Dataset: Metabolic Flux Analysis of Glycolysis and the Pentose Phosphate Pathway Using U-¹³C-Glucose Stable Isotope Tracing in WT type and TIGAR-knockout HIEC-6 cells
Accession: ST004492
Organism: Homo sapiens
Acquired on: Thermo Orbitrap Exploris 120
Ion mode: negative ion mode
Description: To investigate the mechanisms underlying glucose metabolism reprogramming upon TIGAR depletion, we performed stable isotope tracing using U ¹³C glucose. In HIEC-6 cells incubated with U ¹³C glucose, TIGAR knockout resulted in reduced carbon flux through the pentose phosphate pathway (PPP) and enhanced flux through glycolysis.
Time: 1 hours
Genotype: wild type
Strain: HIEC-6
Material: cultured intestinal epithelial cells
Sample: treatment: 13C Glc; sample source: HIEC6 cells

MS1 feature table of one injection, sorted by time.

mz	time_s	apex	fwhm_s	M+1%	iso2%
177.860	202	6.4e5	1	-	-
238.913	202	6.3e5	1	-	-
291.066	202	6.0e5	2	-	-
302.052	202	5.5e5	1	-	-
225.066	202	5.5e5	1	-	-
174.861	202	5.5e5	1	-	-
138.890	202	5.2e5	1	-	-
240.051	202	3.6e5	1	-	-
179.860	202	3.4e5	1	-	-
182.856	202	2.7e5	1	-	-
181.029	202	2.4e5	1	-	-
132.030	202	2.4e5	1	-	-
128.871	202	2.2e5	2	-	-
237.916	202	1.7e5	1	-	-
128.892	202	1.6e6	1	-	-
198.954	202	1.6e6	1	-	-
201.071	202	1.1e6	1	-	-
96.970	202	7.8e5	1	-	-
132.886	202	5.6e5	1	-	-
195.044	202	3.8e5	1	-	-
96.922	202	2.5e5	1	-	-
182.862	202	2.3e5	1	-	-
87.973	202	2.3e5	9	-	-
180.856	202	2.3e5	1	-	-
176.859	202	2.2e5	1	-	-
168.914	202	2.1e5	1	-	-
89.970	202	2.1e5	5	-	-
207.068	202	2.1e5	1	-	-
172.958	202	2.0e5	2	-	-
192.034	202	1.7e5	1	-	-
89.024	203	7.8e5	8	-	-
694.001	203	1.8e5	8	-	-
120.032	203	2.1e5	17	-	-
695.998	204	1.8e5	4	-	-
132.868	204	5.0e5	1	-	-
836.674	204	2.4e5	5	14	-
89.024	204	6.9e5	1	-	-
694.667	204	1.7e5	2	31	-
132.868	205	9.1e5	1	-	-
132.900	205	6.7e5	2	-	-
129.039	205	1.6e6	1	-	-
223.050	205	1.6e6	3	-	-
89.024	205	9.7e5	1	-	-
220.050	205	2.3e5	3	-	-
373.125	205	2.2e5	3	-	-
838.672	206	2.6e5	7	20	-
70.946	206	3.0e5	11	-	-
128.032	206	2.1e5	2	-	-
120.031	206	2.1e5	2	-	-
838.006	207	3.8e5	7	51	-
162.839	207	1.3e6	2	-	-
193.979	207	3.2e5	9	-	-
89.024	207	1.4e6	2	-	-
132.868	207	1.2e6	2	-	-
945.011	207	2.2e5	4	-	-
837.507	207	2.1e5	5	-	-
137.892	207	1.1e6	3	-	-
116.929	207	1.1e6	4	-	-
258.110	208	1.1e6	3	15	11
132.049	208	1.9e5	1	-	-
74.025	208	3.8e5	4	-	-
839.337	208	2.1e5	6	-	-
836.508	208	1.8e5	3	94	-
142.973	208	4.4e5	10	-	-
730.003	208	1.8e5	2	-	-
158.082	208	1.7e5	6	-	-
89.024	209	1.4e6	2	-	-
216.854	209	6.4e5	2	-	-
140.976	209	4.6e5	9	-	-
97.931	209	4.0e5	6	-	-
102.020	209	3.8e5	10	-	-
195.976	209	3.5e5	9	-	-
163.845	209	3.3e5	3	-	-
96.922	209	3.0e5	8	-	-
116.929	209	1.6e6	2	-	-
137.892	209	1.5e6	2	-	-
105.019	209	2.1e5	7	-	-
100.926	209	7.1e5	7	-	-
112.986	209	4.2e5	6	-	-
837.340	209	3.0e5	2	-	-
72.943	209	2.2e5	9	-	-
131.045	209	1.8e5	2	-	-
78.959	209	9.1e5	8	-	-
183.066	209	2.6e5	8	-	-
129.870	209	2.1e5	5	-	-
84.951	209	2.0e5	8	-	-
129.869	209	1.8e5	1	-	-
82.954	210	5.9e5	8	-	-
101.924	210	2.4e5	3	-	-
118.993	210	2.3e5	8	-	-
872.011	210	1.9e5	4	-	-
199.805	210	1.4e6	1	-	-
201.802	210	4.0e5	2	-	-
192.034	210	3.8e5	4	-	-
158.847	210	2.3e5	1	-	-
318.010	210	2.2e5	5	-	-
145.051	210	2.2e5	4	-	-
840.003	210	2.2e5	9	-	-
92.928	210	1.9e6	5	-	-
227.961	210	6.1e5	4	-	-
98.025	210	5.1e5	8	-	-
144.870	210	4.2e5	7	-	-
142.051	210	3.4e5	8	-	-
88.040	210	3.4e5	9	-	-
84.045	210	3.1e5	6	-	-
131.035	210	2.6e5	4	-	-
221.958	210	2.2e5	3	-	-
112.999	210	2.2e5	9	-	-
209.950	210	1.9e5	3	-	-
73.029	211	5.4e5	7	-	-
321.004	211	3.2e5	4	-	-
209.155	211	2.4e5	7	-	-
944.511	211	1.9e5	3	-	-
131.045	211	1.8e5	2	-	-
80.965	211	3.5e5	3	-	-
265.019	211	2.7e5	3	-	-
99.009	211	2.1e5	4	-	-
94.925	211	1.5e6	7	-	-
110.899	211	1.4e6	1	-	-
217.083	211	1.3e6	2	12	-
117.019	211	1.0e6	7	-	-
220.093	211	9.4e5	2	-	-
283.030	211	9.4e5	5	-	-
116.035	211	8.1e5	6	-	-
319.006	211	7.8e5	4	-	-
302.052	211	4.3e5	7	-	-
367.105	211	3.3e5	3	-	-
110.900	211	1.8e5	1	-	-
194.906	211	1.4e6	3	-	-
289.050	211	4.1e5	5	-	-
240.051	211	4.1e5	2	-	-
325.027	211	3.8e5	3	-	-
282.033	211	2.3e5	4	-	-
199.072	211	2.3e5	6	-	-
216.965	211	2.1e5	5	-	-
203.087	212	1.6e6	8	-	-
146.046	212	4.0e5	3	-	-
318.980	212	2.2e5	6	-	-
607.193	212	1.6e5	7	-	-
170.829	212	1.7e6	5	-	-
138.890	212	9.0e5	5	-	-
96.970	212	8.4e5	8	-	-
172.830	212	3.2e5	5	-	-
316.723	212	2.5e5	2	-	-
312.908	212	2.4e5	5	-	-
131.890	212	2.4e5	5	-	-
179.056	212	2.2e5	7	-	-
197.958	212	2.1e5	5	-	-
128.871	212	1.9e5	4	-	-
232.802	212	1.8e5	2	-	-
198.954	212	8.1e5	6	-	-
201.071	212	7.4e5	6	-	-
74.025	212	6.0e5	4	-	-
195.906	212	3.1e5	4	-	-
258.921	212	3.1e5	3	-	-
164.072	212	3.0e5	12	-	-
275.935	212	2.1e5	2	-	-
126.031	212	1.9e5	7	-	-
182.862	212	3.3e5	4	-	-
182.857	212	3.1e5	4	-	-
234.799	212	1.7e5	5	-	-
988.108	212	1.7e5	2	-	-
220.050	212	1.7e5	4	-	-
129.871	212	1.7e5	3	-	-
180.860	213	8.5e5	4	-	-
114.949	213	6.8e5	4	-	-
276.932	213	6.2e5	4	-	-
179.860	213	3.7e5	5	-	-
214.859	213	3.5e5	3	-	-
176.859	213	3.2e5	5	-	-
278.981	213	2.3e5	5	-	-
237.917	213	2.1e5	2	-	-
316.890	213	1.7e5	5	-	-
92.034	213	1.1e6	8	-	-
159.939	213	6.9e5	4	-	-
170.832	213	6.3e5	6	-	-
156.945	213	2.7e5	6	-	-
155.911	213	2.1e5	3	-	-
142.925	213	1.9e5	5	-	-
218.852	213	1.8e5	4	-	-
174.861	213	6.6e5	5	-	-
238.913	213	6.4e5	4	-	-
556.492	213	6.2e5	3	-	-
177.860	213	6.0e5	4	-	-
114.056	213	3.7e5	6	-	-
203.082	213	3.5e5	8	-	-
408.627	213	2.8e5	3	-	-
486.554	213	2.4e5	2	-	-
410.624	213	2.0e5	2	-	-
404.632	213	1.8e5	2	-	-
199.851	213	1.7e5	3	-	-
562.484	213	1.7e5	2	-	-
478.565	213	1.7e5	4	-	-
1004.081	214	8.2e5	2	34	-
217.854	214	8.1e5	2	-	-
112.896	214	7.7e5	4	-	-
160.936	214	7.4e5	4	-	-
704.357	214	7.2e5	2	-	-
708.351	214	7.1e5	2	-	-
330.700	214	6.9e5	3	-	-
630.424	214	6.7e5	2	-	-
632.421	214	6.3e5	2	-	-
336.691	214	5.5e5	3	-	-
482.559	214	4.5e5	3	-	-
554.494	214	4.3e5	3	-	-
560.486	214	3.9e5	3	-	-
628.427	214	3.7e5	3	-	-
484.556	214	3.6e5	2	-	-
634.419	214	3.4e5	3	-	-
710.349	214	3.2e5	2	-	-
406.630	214	3.1e5	2	-	-
819.250	214	3.0e5	2	-	-
856.216	214	2.8e5	2	-	-
118.900	214	2.3e5	4	-	-
179.857	214	2.1e5	4	-	-
636.416	214	1.8e5	2	-	-
160.937	214	1.8e5	4	-	-
153.869	214	1.4e6	4	-	-
256.767	214	1.0e6	4	-	-
155.866	214	9.2e5	4	-	-
706.354	214	9.0e5	3	-	-
260.761	214	8.6e5	4	-	-
1002.084	214	7.2e5	2	20	-
178.859	214	6.7e5	3	-	-
112.922	214	5.6e5	13	-	-
480.562	214	4.9e5	3	-	-
1000.086	214	4.2e5	2	-	-
782.284	214	3.7e5	3	-	-
112.897	214	3.7e5	4	-	-
818.252	214	2.7e5	2	-	-
180.856	214	2.5e5	4	-	-
998.090	214	2.0e5	3	-	-
776.292	214	1.8e5	2	-	-
258.764	214	1.8e6	3	-	-
332.697	214	1.2e6	3	-	-
334.694	214	1.1e6	3	-	-
130.087	214	8.0e5	8	-	-
558.489	214	4.6e5	3	-	-
778.289	214	4.2e5	2	-	-
141.017	214	3.8e5	2	-	-
780.286	214	3.7e5	3	-	-
323.107	214	3.7e5	4	-	-
702.360	214	3.5e5	3	-	-
262.759	214	2.6e5	3	-	-
854.219	214	2.4e5	2	-	-
817.253	214	2.4e5	3	-	-
784.281	214	2.0e5	3	-	-
815.255	214	2.0e5	1	-	-
157.863	214	1.9e5	2	-	-
184.832	214	1.8e5	3	-	-
990.105	214	1.8e5	3	-	-
700.363	214	1.7e5	2	-	-
132.946	214	9.2e5	1	-	-
1006.079	214	6.9e5	3	22	78
1010.073	214	2.7e5	3	-	-
114.921	214	2.7e5	12	-	-
816.254	214	2.6e5	1	-	-
182.834	214	2.4e5	3	-	-
114.934	214	2.2e5	5	-	-
820.249	214	2.1e5	2	56	-
219.846	214	1.8e5	2	-	-
117.929	215	4.4e5	5	-	-
85.004	215	4.3e5	8	-	-
156.912	215	3.3e5	13	-	-
114.920	215	2.0e5	11	-	-
187.885	215	5.7e5	1	-	-
210.931	215	4.9e5	3	-	-
213.926	215	4.1e5	6	-	-
189.882	215	3.4e5	1	-	-
356.741	215	2.3e5	2	-	-
354.744	215	2.0e5	1	-	-
143.895	215	1.9e5	5	-	-
186.887	215	1.9e5	3	-	-
358.738	215	1.8e5	1	-	-
113.024	215	1.8e6	1	-	-
101.024	215	1.1e6	1	-	-
74.024	215	1.1e6	1	-	-
85.029	215	1.1e6	2	-	-
119.035	215	8.4e5	1	-	-
304.856	215	6.3e5	3	-	-
112.986	215	5.2e5	6	-	-
185.076	215	4.9e5	1	-	-
105.038	215	4.4e5	1	-	-
123.048	215	4.3e5	1	-	-
282.809	215	3.8e5	2	-	-
280.812	215	3.6e5	2	-	-
380.786	215	2.9e5	2	-	-
181.072	215	2.9e5	1	-	-
378.789	215	2.4e5	2	-	-
187.092	215	2.3e5	1	-	-
552.696	215	1.8e5	1	-	-
478.763	215	1.8e5	2	-	-
83.014	215	1.7e5	1	-	-
157.994	215	7.3e5	1	-	-
238.994	215	5.1e5	4	-	-
306.853	215	5.0e5	3	-	-
116.972	215	3.5e5	5	-	-
532.925	215	3.3e5	3	-	-
576.740	215	2.6e5	2	-	-
674.717	215	2.2e5	2	-	-
211.929	216	9.5e5	9	4	-
404.830	216	4.4e5	3	-	-
402.833	216	4.3e5	3	-	-
550.897	216	4.2e5	3	16	-
451.925	216	3.4e5	3	-	-
600.784	216	3.4e5	3	-	-
598.787	216	2.8e5	3	-	-
406.828	216	1.8e5	2	-	-
774.692	216	1.7e5	2	-	-
230.923	216	5.9e5	3	-	-
116.072	216	3.2e5	21	-	-
698.761	216	3.1e5	2	-	-
500.810	216	2.8e5	2	-	-
696.764	216	2.5e5	3	21	-
232.921	216	2.1e5	3	-	-
505.860	216	1.9e5	4	47	56
167.939	216	1.9e5	10	-	-
328.900	216	1.8e6	3	8	54
426.877	216	1.2e6	3	-	-
428.875	216	7.0e5	3	9	23
524.854	216	6.8e5	3	11	61
502.807	216	3.0e5	3	-	-
794.741	216	2.4e5	2	-	-
796.739	216	2.4e5	2	-	-
309.906	216	1.8e5	4	-	-
772.694	216	1.8e5	2	-	-
894.716	216	1.8e5	2	-	-
916.763	216	1.7e5	2	-	-
646.876	217	1.1e6	3	19	36
452.920	217	8.8e5	3	14	12
333.951	217	8.1e5	4	-	-
622.831	217	6.2e5	3	16	73
720.809	217	4.3e5	3	15	75
528.907	217	3.0e5	3	-	-
430.930	217	2.4e5	3	-	-
842.830	217	2.4e5	2	-	-
407.883	217	2.3e5	4	-	-
548.899	217	1.2e6	3	13	-
431.928	217	8.5e5	4	-	-
336.971	217	8.3e5	4	-	-
529.905	217	7.4e5	3	17	24
434.948	217	5.5e5	3	-	-
744.853	217	5.1e5	2	17	48
210.931	217	3.9e5	2	-	-
818.785	217	3.5e5	2	19	88
88.040	217	2.3e5	1	-	-
630.902	217	2.2e5	3	-	-
191.984	217	5.1e5	3	-	-
332.953	217	4.1e5	4	11	36
120.032	217	2.2e5	20	-	-
146.046	218	3.4e5	2	-	-
191.984	218	6.5e5	2	-	-
71.014	219	1.7e6	2	-	-
85.029	219	9.2e5	2	-	-
101.024	219	8.4e5	2	-	-
118.041	219	7.0e5	5	-	-
143.035	219	2.8e5	7	-	-
167.066	219	1.8e5	8	-	-
161.046	219	3.7e5	5	8	-
123.048	219	2.9e5	8	-	-
92.034	220	1.9e6	7	-	-
179.056	220	1.2e6	3	-	-
221.053	220	9.5e5	3	-	-
75.009	220	5.3e5	4	-	-
185.076	220	4.9e5	5	-	-
223.050	220	3.3e5	3	-	-
98.949	220	3.2e5	4	-	-
163.840	220	3.0e5	3	-	-
373.125	220	3.0e5	2	-	-
307.084	220	2.9e5	2	12	-
87.009	220	2.8e5	7	-	-
165.837	220	2.4e5	4	-	-
114.949	220	2.2e5	3	-	-
136.892	220	2.2e5	4	-	-
263.059	220	1.7e5	7	-	-
118.051	220	1.7e5	18	-	-
367.105	220	3.8e5	2	16	-
244.094	220	1.5e6	2	12	-
112.986	220	3.9e5	2	-	-
173.057	220	3.9e5	5	-	-
191.984	221	6.9e5	3	-	-
168.989	221	4.6e5	5	-	-
179.056	221	7.9e5	1	-	-
190.986	221	2.5e5	8	-	-
258.110	221	2.0e5	2	-	-
132.946	221	1.2e6	1	-	-
662.767	221	1.9e5	7	-	-
434.948	222	5.4e5	4	-	-
528.907	222	2.6e5	5	-	-
720.808	222	1.8e5	4	-	-
646.876	222	7.5e5	3	17	41
532.925	222	2.5e5	4	14	39
254.968	222	1.8e6	3	8	16
529.905	222	6.2e5	4	-	-
784.788	222	3.0e5	4	21	60
630.902	222	2.3e5	3	18	-
548.899	222	9.3e5	3	14	33
336.971	222	8.0e5	4	10	14
238.994	222	5.3e5	4	8	9
744.853	222	3.7e5	3	22	60
